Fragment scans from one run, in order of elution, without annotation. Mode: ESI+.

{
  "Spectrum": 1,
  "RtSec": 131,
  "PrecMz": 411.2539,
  "data": {"295.1976": 3, "306.1440": 7, "308.1523": 10, "310.1694": 100, "328.1801": 3, "347.1151": 3, "351.1971": 21, "353.2433": 3, "370.2171": 4, "411.2496": 9}
}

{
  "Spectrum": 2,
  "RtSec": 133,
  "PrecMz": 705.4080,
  "data": {"449.1192": 4, "585.0788": 3, "585.3668": 3, "585.3879": 6, "645.3205": 7, "645.4523": 4, "664.3747": 100, "688.3923": 3, "705.4142": 74}
}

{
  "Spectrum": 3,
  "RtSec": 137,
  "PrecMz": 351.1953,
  "data": {"84.0804": 24, "109.1074": 5, "123.0759": 4, "127.0891": 9, "139.0156": 4, "151.0949": 10, "151.1133": 9, "152.0993": 7, "166.0213": 6, "197.1279": 11, "197.1411": 5, "222.1223": 5, "224.1326": 4, "252.0849": 4, "252.1566": 8, "264.1429": 4, "298.9124": 4, "308.1567": 6, "310.1675": 100, "323.2013": 9, "328.1828": 4, "332.9377": 4, "332.9635": 16, "333.2288": 9, "333.3018": 24, "334.1299": 7, "334.2396": 4, "334.3052": 41}
}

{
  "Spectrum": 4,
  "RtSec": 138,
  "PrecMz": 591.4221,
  "data": {"59.0639": 20, "276.1897": 21, "279.1009": 8, "295.1918": 12, "374.3086": 9, "395.3930": 57, "413.2671": 10, "427.1579": 10, "427.1747": 10, "427.2986": 5, "433.2448": 15, "471.1195": 9, "487.1447": 11, "492.1590": 5, "518.3011": 6, "529.1586": 39, "531.1589": 28, "531.1898": 28, "531.2167": 38, "532.2557": 17, "533.3336": 42, "533.3492": 11, "533.3592": 10, "533.3724": 57, "556.4362": 11, "573.3309": 17, "573.3596": 51, "591.4166": 100}
}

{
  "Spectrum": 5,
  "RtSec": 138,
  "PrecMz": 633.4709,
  "data": {"395.3968": 11, "453.1713": 5, "453.1878": 6, "469.1770": 4, "488.1545": 3, "513.1049": 13, "513.1774": 5, "573.1467": 3, "573.2041": 3, "573.2799": 13, "573.4157": 100, "574.4382": 3, "575.3891": 3, "591.4148": 3}
}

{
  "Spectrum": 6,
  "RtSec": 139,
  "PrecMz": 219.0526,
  "data": {"54.9885": 6, "98.9760": 100, "158.9953": 20, "159.0327": 34, "203.1439": 4}
}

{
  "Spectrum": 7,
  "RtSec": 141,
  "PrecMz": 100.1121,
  "data": {"53.0437": 5, "55.0578": 100, "59.0636": 3, "83.0872": 74, "100.1138": 82}
}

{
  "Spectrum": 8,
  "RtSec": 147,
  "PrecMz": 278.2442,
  "data": {"88.1149": 2, "98.9759": 23, "100.1121": 1, "149.0718": 1, "158.0130": 43, "158.9937": 2, "177.1052": 2, "194.1274": 2, "195.0796": 3, "201.1092": 2, "218.0324": 4, "218.0458": 2, "218.0701": 6, "219.1128": 2, "236.1121": 3, "236.1340": 2, "243.1194": 5, "261.1513": 2, "261.2403": 4, "261.2516": 2, "278.2450": 100}
}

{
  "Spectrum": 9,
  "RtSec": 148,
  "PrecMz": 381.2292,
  "data": {"88.1150": 4, "102.1289": 4, "172.9443": 6, "260.9576": 8, "321.2107": 100, "381.2247": 14}
}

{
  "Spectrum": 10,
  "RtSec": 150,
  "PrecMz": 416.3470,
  "data": {"59.0632": 10, "88.1136": 100, "100.1124": 5, "102.1306": 3, "129.0559": 4, "235.8958": 5, "255.1985": 6, "283.2637": 3, "295.1897": 6, "296.1970": 15, "297.2789": 31, "333.1563": 4, "356.1263": 3, "356.2263": 3, "381.3087": 5, "399.2527": 25, "399.2803": 5, "399.3123": 6, "399.3386": 20}
}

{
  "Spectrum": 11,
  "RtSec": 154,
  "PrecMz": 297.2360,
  "data": {"59.0634": 31, "84.0826": 23, "97.9902": 11, "101.1115": 7, "124.0763": 8, "125.0719": 8, "126.0644": 12, "149.0208": 33, "150.0274": 26, "155.1091": 13, "168.1457": 21, "169.0957": 21, "171.0483": 14, "194.9575": 15, "196.1081": 15, "196.1447": 39, "198.1254": 15, "210.1120": 15, "210.1581": 26, "214.1514": 26, "238.1572": 5, "240.1445": 11, "255.1287": 14, "255.1385": 100, "255.2204": 20, "279.1965": 18, "280.1709": 75, "280.2020": 18}
}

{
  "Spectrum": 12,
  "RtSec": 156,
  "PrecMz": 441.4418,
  "data": {"88.1130": 66, "232.9670": 2, "321.2070": 22, "354.2255": 2, "354.3265": 2, "381.2282": 6, "381.2541": 4, "383.3140": 7, "441.4415": 100}
}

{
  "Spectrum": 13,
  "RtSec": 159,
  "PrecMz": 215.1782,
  "data": {"59.0629": 4, "69.9630": 14, "71.9453": 14, "85.0423": 4, "88.1135": 4, "89.0361": 6, "112.9203": 5, "113.9509": 100, "128.0665": 7, "131.0796": 14, "131.9592": 9, "131.9715": 4, "133.1008": 10, "144.0968": 4, "145.0931": 4, "145.1098": 6, "147.1173": 6, "154.9765": 68, "154.9979": 8, "156.0036": 4, "156.0869": 10, "159.1131": 17, "173.0891": 7, "173.1283": 29, "174.0107": 23, "197.1361": 6, "198.1301": 7, "215.1764": 62}
}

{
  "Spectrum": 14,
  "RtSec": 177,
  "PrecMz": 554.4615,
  "data": {"88.1118": 1, "89.0606": 2, "133.0853": 4, "177.1129": 3, "207.0320": 3, "223.0623": 6, "266.9986": 5, "281.0506": 5, "297.0834": 2, "299.2822": 1, "299.2972": 1, "327.2008": 4, "343.3159": 2, "355.0700": 16, "371.0998": 27, "445.1146": 2, "494.2417": 1, "519.1337": 2, "537.1448": 3, "537.4330": 35, "554.4606": 100}
}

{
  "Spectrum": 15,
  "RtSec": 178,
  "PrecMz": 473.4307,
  "data": {"88.1136": 88, "413.2675": 4, "473.4305": 100}
}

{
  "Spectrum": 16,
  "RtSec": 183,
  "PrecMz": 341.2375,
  "data": {"59.0636": 33, "88.1113": 5, "102.1284": 4, "152.0645": 11, "167.0866": 4, "182.0721": 6, "193.1266": 3, "229.0432": 10, "240.1342": 7, "254.1863": 6, "258.0851": 5, "281.2467": 7, "304.8956": 5, "323.2258": 100}
}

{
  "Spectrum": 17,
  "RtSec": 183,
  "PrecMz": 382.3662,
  "data": {"83.0906": 11, "84.0842": 10, "88.1115": 12, "100.1139": 91, "102.0976": 7, "149.1311": 5, "171.0838": 6, "295.1815": 6, "295.2094": 8, "323.2247": 100, "324.2254": 9, "324.2411": 4, "347.2311": 9, "365.2242": 5}
}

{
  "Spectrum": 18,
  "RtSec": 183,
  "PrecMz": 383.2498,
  "data": {"323.2255": 100, "324.2307": 4, "341.2359": 4, "383.2524": 25}
}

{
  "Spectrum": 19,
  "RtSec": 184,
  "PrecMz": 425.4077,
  "data": {"80.9485": 4, "100.1117": 10, "160.9963": 3, "238.1493": 4, "239.1479": 5, "240.1501": 8, "307.2463": 4, "323.2263": 27, "324.2287": 100, "326.3033": 14, "338.2115": 3, "342.2393": 4, "343.1944": 13, "365.2622": 4, "367.2782": 10, "384.2375": 8, "384.2567": 5, "384.2806": 5, "408.3512": 7}
}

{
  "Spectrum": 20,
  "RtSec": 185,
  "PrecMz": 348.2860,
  "data": {"88.1135": 9, "98.9852": 47, "100.1127": 9, "113.0589": 13, "129.0521": 8, "169.0785": 5, "174.9926": 16, "176.9907": 32, "201.1021": 5, "210.9473": 4, "247.0343": 4, "252.9977": 32, "254.9962": 16, "257.2445": 4, "264.0668": 4, "264.2319": 4, "276.8963": 13, "277.1361": 8, "290.1556": 4, "313.2367": 20, "313.2774": 7, "330.2985": 6, "331.0016": 100, "331.1342": 6, "331.1573": 4, "331.1950": 5, "331.2511": 7, "331.2835": 12}
}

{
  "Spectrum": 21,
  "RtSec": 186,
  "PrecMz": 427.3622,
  "data": {"100.1136": 4, "175.0453": 14, "293.2336": 8, "307.2477": 100, "308.2507": 7, "345.1935": 4, "349.2579": 8, "367.1982": 7, "367.2675": 15, "367.2840": 9, "367.3047": 17, "368.2853": 10, "369.2229": 4, "385.2740": 4, "409.2784": 13}
}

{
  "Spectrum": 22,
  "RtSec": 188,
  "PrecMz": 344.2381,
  "data": {"98.9855": 18, "152.0614": 4, "174.9926": 17, "215.0240": 8, "250.9985": 14, "252.1742": 4, "327.0059": 44, "327.0799": 100, "327.1976": 13, "344.2342": 12}
}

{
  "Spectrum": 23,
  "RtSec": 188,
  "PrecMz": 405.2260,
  "data": {"297.0749": 3, "323.2278": 59, "327.9534": 2, "345.2123": 5, "345.2281": 6, "363.2054": 4, "364.2521": 8, "405.2289": 100}
}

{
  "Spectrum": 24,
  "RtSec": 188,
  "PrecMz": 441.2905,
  "data": {"322.2024": 6, "323.2263": 100, "339.2063": 7, "340.2080": 6, "341.2345": 3, "381.2669": 14, "381.2860": 5, "383.2472": 9, "383.2904": 3, "441.2892": 13}
}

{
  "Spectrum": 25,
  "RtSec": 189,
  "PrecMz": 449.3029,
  "data": {"59.0627": 71, "104.9917": 7, "123.1170": 5, "315.2346": 3, "329.2083": 4, "367.2832": 100, "368.3382": 4, "376.3174": 18, "389.2635": 59, "389.2975": 3}
}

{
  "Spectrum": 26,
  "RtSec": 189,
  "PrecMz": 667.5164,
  "data": {"309.2101": 22, "323.2259": 38, "341.2412": 1, "383.2468": 5, "607.4958": 32, "667.5192": 100}
}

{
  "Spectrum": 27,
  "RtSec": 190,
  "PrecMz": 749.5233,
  "data": {"367.2804": 7, "391.2191": 6, "405.2267": 7, "465.2513": 18, "615.4626": 11, "629.4805": 69, "689.4951": 100, "707.4983": 6, "749.5211": 68}
}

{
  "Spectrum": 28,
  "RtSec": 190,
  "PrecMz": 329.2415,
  "data": {"88.1125": 1, "98.9850": 14, "100.9852": 1, "174.9899": 4, "175.0016": 2, "176.9897": 4, "250.9980": 4, "252.9937": 6, "270.1396": 1, "294.1981": 1, "312.1765": 1, "312.3017": 1, "329.2422": 100}
}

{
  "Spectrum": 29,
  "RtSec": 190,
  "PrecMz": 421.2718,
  "data": {"113.0000": 17, "143.1557": 4, "169.0254": 89, "221.0561": 3, "256.9959": 4, "282.0180": 3, "309.2091": 6, "310.0535": 4, "314.0062": 13, "322.3161": 4, "323.9949": 3, "326.0443": 16, "338.1970": 11, "338.2214": 3, "339.2020": 37, "380.2323": 4, "383.2505": 3, "386.3361": 4, "403.1732": 3, "404.1425": 5, "421.2687": 100}
}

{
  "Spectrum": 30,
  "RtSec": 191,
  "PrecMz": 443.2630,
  "data": {"309.2081": 21, "323.2251": 100, "341.2363": 4, "383.2480": 22, "383.2849": 7}
}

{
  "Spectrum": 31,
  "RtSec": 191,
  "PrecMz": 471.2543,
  "data": {"323.2372": 3, "327.2922": 7, "328.2919": 43, "411.2729": 1, "413.2641": 6, "436.2902": 21, "453.2813": 2, "454.3008": 11, "471.2540": 100}
}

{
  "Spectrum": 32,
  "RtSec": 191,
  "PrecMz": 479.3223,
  "data": {"59.0640": 23, "88.1131": 11, "89.1182": 4, "309.2094": 8, "323.2264": 3, "383.2398": 4, "419.2266": 8, "421.3162": 2, "443.2647": 5, "479.3242": 100}
}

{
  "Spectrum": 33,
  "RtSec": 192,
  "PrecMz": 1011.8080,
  "data": {"309.2092": 4, "383.2493": 2, "635.4895": 3, "667.5163": 73, "727.5391": 11, "1011.8087": 100}
}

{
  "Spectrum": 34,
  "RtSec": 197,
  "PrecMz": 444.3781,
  "data": {"59.0633": 33, "311.2945": 1, "315.1804": 2, "323.2271": 1, "324.2280": 5, "427.3038": 4, "427.3766": 1, "444.3784": 100}
}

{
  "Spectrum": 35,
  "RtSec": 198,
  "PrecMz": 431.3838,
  "data": {"81.0718": 1, "88.1145": 5, "89.1257": 1, "163.1453": 4, "173.1255": 1, "175.1497": 11, "181.1679": 2, "193.1615": 5, "198.1878": 1, "209.1656": 5, "211.1709": 4, "227.1632": 2, "228.1952": 13, "229.2271": 1, "244.1893": 15, "244.2539": 12, "272.2521": 1, "273.2533": 1, "311.2973": 4, "413.0298": 3, "431.3864": 100}
}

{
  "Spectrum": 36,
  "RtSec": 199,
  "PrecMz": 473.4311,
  "data": {"88.0790": 6, "88.1142": 100, "413.2686": 15, "456.2627": 3, "473.4316": 84}
}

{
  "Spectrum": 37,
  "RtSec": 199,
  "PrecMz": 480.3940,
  "data": {"59.0627": 9, "88.1134": 63, "89.1154": 24, "90.1184": 4, "169.0172": 3, "175.0604": 2, "281.0540": 4, "372.9642": 6, "379.2394": 5, "393.2467": 2, "463.1365": 2, "478.8773": 5, "480.3947": 100}
}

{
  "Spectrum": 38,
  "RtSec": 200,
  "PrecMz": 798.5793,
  "data": {"149.0230": 26, "167.0351": 7, "221.1734": 6, "250.1744": 4, "261.1426": 4, "266.1678": 4, "279.1601": 12, "391.2848": 100, "408.3114": 18, "413.2624": 10, "798.5808": 39}
}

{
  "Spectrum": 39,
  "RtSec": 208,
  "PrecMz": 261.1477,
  "data": {"54.9899": 3, "98.9753": 100, "99.9803": 26, "139.0014": 5, "140.0005": 23, "141.0037": 20, "141.0408": 7, "158.9962": 20, "159.0305": 22, "159.9088": 6, "159.9963": 3, "160.0042": 4, "160.0371": 30, "174.1075": 4, "200.0550": 6, "201.0161": 3, "201.0322": 5, "201.0621": 10, "201.0995": 6, "219.1316": 4, "220.0985": 5, "244.1167": 3, "244.1381": 3}
}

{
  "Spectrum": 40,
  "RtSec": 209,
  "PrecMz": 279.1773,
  "data": {"88.1133": 13, "98.9761": 100, "116.9868": 3, "149.0232": 75, "158.9961": 54, "159.0328": 59, "173.0519": 4, "201.0460": 44, "205.0875": 8, "219.0174": 9, "219.0537": 25, "219.0910": 12}
}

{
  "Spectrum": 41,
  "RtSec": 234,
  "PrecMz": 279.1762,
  "data": {"88.1133": 13, "98.9759": 100, "121.0287": 3, "149.0225": 82, "158.9961": 51, "159.0323": 58, "173.0511": 4, "201.0458": 45, "205.0847": 7, "219.0179": 7, "219.0536": 17, "219.0890": 17}
}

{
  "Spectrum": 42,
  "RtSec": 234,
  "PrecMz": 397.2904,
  "data": {"59.0628": 2, "84.0804": 1, "88.1127": 4, "102.1295": 3, "109.1022": 1, "155.0288": 14, "171.1116": 2, "173.0432": 20, "183.1115": 1, "216.9348": 1, "239.1368": 2, "256.9661": 2, "276.9247": 1, "285.1617": 12, "285.1790": 9, "292.9504": 2, "296.1947": 3, "296.2323": 1, "336.9881": 2, "338.9666": 3, "397.2907": 100}
}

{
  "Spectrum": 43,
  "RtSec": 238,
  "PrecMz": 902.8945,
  "data": {"649.2059": 3, "689.2380": 4, "767.2852": 9, "768.2884": 4, "807.3166": 7, "808.3177": 4, "885.3613": 100, "886.3644": 80, "902.8912": 4}
}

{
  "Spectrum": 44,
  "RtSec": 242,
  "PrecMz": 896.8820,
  "data": {"767.2950": 9, "807.3486": 4, "885.3610": 91, "886.3743": 10, "887.3683": 5, "888.3597": 3, "890.3774": 4, "891.3762": 100, "892.3744": 3, "896.8849": 39}
}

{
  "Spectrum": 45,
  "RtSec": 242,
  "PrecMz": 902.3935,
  "data": {"649.2078": 7, "689.2390": 8, "729.2720": 3, "767.2847": 17, "807.3162": 14, "882.5359": 3, "885.3624": 100, "886.3593": 4, "886.6129": 5, "887.0825": 8, "887.3181": 10, "887.5438": 5, "887.7609": 17, "888.0152": 11, "902.3886": 14}
}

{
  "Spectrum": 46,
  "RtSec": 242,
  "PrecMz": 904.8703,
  "data": {"768.2851": 3, "769.2929": 7, "809.3242": 6, "885.3646": 31, "886.3686": 10, "887.3707": 100, "888.3721": 22, "889.3723": 4, "904.8694": 11}
}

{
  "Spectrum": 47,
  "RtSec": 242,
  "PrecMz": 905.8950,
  "data": {"767.2911": 3, "768.2903": 4, "769.2914": 4, "770.2974": 5, "810.3310": 5, "885.3611": 32, "886.3674": 49, "887.3657": 30, "888.3740": 100, "889.3710": 8}
}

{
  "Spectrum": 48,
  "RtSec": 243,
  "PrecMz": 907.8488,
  "data": {"890.3786": 11, "907.8484": 100}
}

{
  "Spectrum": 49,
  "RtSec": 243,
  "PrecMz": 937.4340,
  "data": {"767.2900": 6, "885.3643": 100, "902.3896": 23, "937.4332": 10}
}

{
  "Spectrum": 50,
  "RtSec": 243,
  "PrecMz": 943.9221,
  "data": {"59.0634": 9, "649.2099": 4, "767.2913": 8, "807.3178": 5, "808.3224": 8, "885.3603": 100, "886.3655": 82, "902.3823": 12, "902.4285": 5, "903.3909": 10, "904.3300": 4, "904.8337": 8, "905.3342": 55, "943.9313": 13}
}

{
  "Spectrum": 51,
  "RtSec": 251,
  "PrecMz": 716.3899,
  "data": {"119.0858": 17, "285.1700": 7, "431.2277": 18, "497.2025": 6, "539.2778": 5, "563.2843": 14, "565.3012": 39, "601.5189": 9, "699.3718": 100, "699.5295": 5, "716.3979": 92}
}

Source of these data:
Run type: pooled QC
Study: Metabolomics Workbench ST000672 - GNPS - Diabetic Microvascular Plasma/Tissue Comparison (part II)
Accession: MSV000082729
